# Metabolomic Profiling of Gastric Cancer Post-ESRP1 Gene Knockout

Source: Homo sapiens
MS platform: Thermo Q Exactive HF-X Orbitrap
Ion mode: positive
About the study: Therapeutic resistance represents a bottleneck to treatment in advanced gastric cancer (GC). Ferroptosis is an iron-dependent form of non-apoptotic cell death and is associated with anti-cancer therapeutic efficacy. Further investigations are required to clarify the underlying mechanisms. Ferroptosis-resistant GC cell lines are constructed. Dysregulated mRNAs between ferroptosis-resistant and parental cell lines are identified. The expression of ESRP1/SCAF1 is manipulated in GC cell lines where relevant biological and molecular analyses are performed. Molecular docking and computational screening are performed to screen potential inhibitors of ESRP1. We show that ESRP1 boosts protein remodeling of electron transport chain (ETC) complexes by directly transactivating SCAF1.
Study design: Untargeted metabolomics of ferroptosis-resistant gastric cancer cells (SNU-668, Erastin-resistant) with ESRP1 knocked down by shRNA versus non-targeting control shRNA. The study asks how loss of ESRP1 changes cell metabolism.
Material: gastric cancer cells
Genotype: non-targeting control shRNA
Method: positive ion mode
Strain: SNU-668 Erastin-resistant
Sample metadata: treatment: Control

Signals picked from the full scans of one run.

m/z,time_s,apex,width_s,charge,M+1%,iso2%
121.1224,450,3.0e7,6,1,5,-
141.0063,450,3.6e7,1,-,-,-
80.0500,451,2.5e7,9,-,-,-
82.5375,452,3.6e8,4,-,-,-
73.5323,452,8.7e7,3,-,-,-
228.0825,452,2.3e7,6,1,12,26
209.0517,452,1.7e7,6,1,16,-
291.0074,452,1.5e7,6,-,-,-
151.0351,453,5.2e8,3,-,-,-
168.0252,453,6.4e7,6,1,12,14
381.2509,453,5.3e7,5,1,32,41
187.0561,453,3.5e7,6,1,13,17
400.2818,453,3.3e7,5,1,28,40
338.2087,453,2.0e7,5,1,32,50
201.0637,453,2.5e8,6,1,11,47
314.0169,453,1.6e7,4,1,27,108
340.2243,453,1.5e7,5,1,33,45
94.0454,453,6.6e8,4,-,-,-
160.0373,453,1.5e8,6,-,-,-
110.0088,453,7.9e7,3,-,-,-
162.0344,453,6.3e7,6,1,5,14
222.0918,453,4.9e7,6,1,9,11
264.9893,453,4.7e7,5,-,-,-
419.9653,453,1.8e7,5,1,45,82
253.9596,453,1.6e7,4,-,-,-
141.0063,454,2.3e8,4,1,4,45
178.0477,454,3.9e7,6,1,14,53
99.9801,454,2.4e7,6,1,14,35
255.9567,454,1.9e7,4,1,26,49
117.9906,454,1.5e7,5,-,-,-
182.0328,454,1.3e8,6,1,10,48
244.9576,454,1.0e8,5,1,25,94
283.0193,454,5.6e7,5,1,26,88
248.9519,454,2.9e7,5,1,15,16
142.0071,454,2.9e7,5,-,-,-
296.9831,454,1.8e7,5,1,26,47
161.0376,454,1.6e7,6,-,-,-
263.9885,455,1.6e8,5,-,-,-
265.9856,455,1.5e8,5,1,24,31
220.0946,455,1.0e8,6,-,-,-
159.0168,455,4.2e7,5,1,12,43
287.0135,455,1.8e7,5,-,-,-
179.0681,455,1.6e7,6,-,-,-
83.5363,455,1.0e8,4,-,-,-
82.5376,456,6.5e8,2,-,-,-
193.6542,456,3.2e7,13,2,34,-
73.5323,456,2.6e8,2,-,-,-
274.0172,456,1.7e8,6,1,25,60
254.9863,456,1.2e8,4,1,26,65
293.0481,456,6.1e7,4,1,29,61
83.0392,456,4.9e7,8,-,-,-
278.0117,456,1.8e7,4,-,-,-
95.5459,456,1.7e7,11,-,-,-
184.1180,456,1.7e7,8,-,-,-
198.0847,456,1.6e7,9,-,-,-
231.9704,456,1.5e7,3,-,-,-
189.0970,457,1.2e8,8,1,4,16
183.0977,457,1.2e8,9,1,4,-
202.1285,457,7.2e7,7,1,12,-
138.0273,457,5.9e7,9,1,5,13
124.0411,457,4.8e7,5,1,7,-
230.1233,457,4.5e7,11,-,-,-
164.0667,457,3.9e7,12,1,11,18
165.0871,457,2.5e7,7,1,14,19
200.1129,457,2.3e7,7,-,-,-
258.9810,457,1.7e7,4,-,-,-
151.0351,457,1.2e9,6,1,3,14
94.0454,457,1.2e9,5,1,1,-
170.0660,457,1.0e9,8,1,2,14
142.0712,457,2.4e8,9,1,4,17
95.0442,457,1.9e8,11,-,-,-
152.0359,457,1.4e8,8,1,9,7
94.5458,457,1.4e8,11,-,-,-
82.0142,457,9.0e7,4,1,2,-
94.5471,457,7.8e7,10,-,-,-
211.0925,457,7.7e7,11,1,14,18
188.0766,457,4.6e7,8,-,-,-
169.0456,457,4.0e7,7,1,11,15
157.0582,457,3.9e7,8,1,14,-
74.0327,457,3.9e7,6,-,-,-
103.0507,457,3.1e7,9,-,-,-
160.0817,457,3.0e7,9,-,-,-
143.0720,457,3.0e7,8,1,14,-
161.1020,457,2.7e7,8,-,-,-
141.0508,457,2.3e7,11,-,-,-
168.0504,457,1.9e7,7,-,-,-
104.0610,457,1.6e7,5,-,-,-
82.5375,458,8.6e8,6,1,0,-
284.0460,458,4.5e8,5,1,28,25
123.0404,458,3.6e8,9,1,13,15
73.5323,458,3.3e8,2,-,-,-
265.0151,458,2.8e8,5,1,28,26
110.0089,458,2.2e8,7,1,3,13
103.5608,458,1.7e8,10,1,2,-
303.0769,458,1.5e8,5,1,30,26
83.5363,458,1.3e8,6,-,-,-
83.0379,458,1.1e8,7,-,-,-
223.9886,458,8.1e7,4,1,21,28
140.0555,458,7.7e7,8,1,5,13
74.5311,458,4.8e7,8,-,-,-
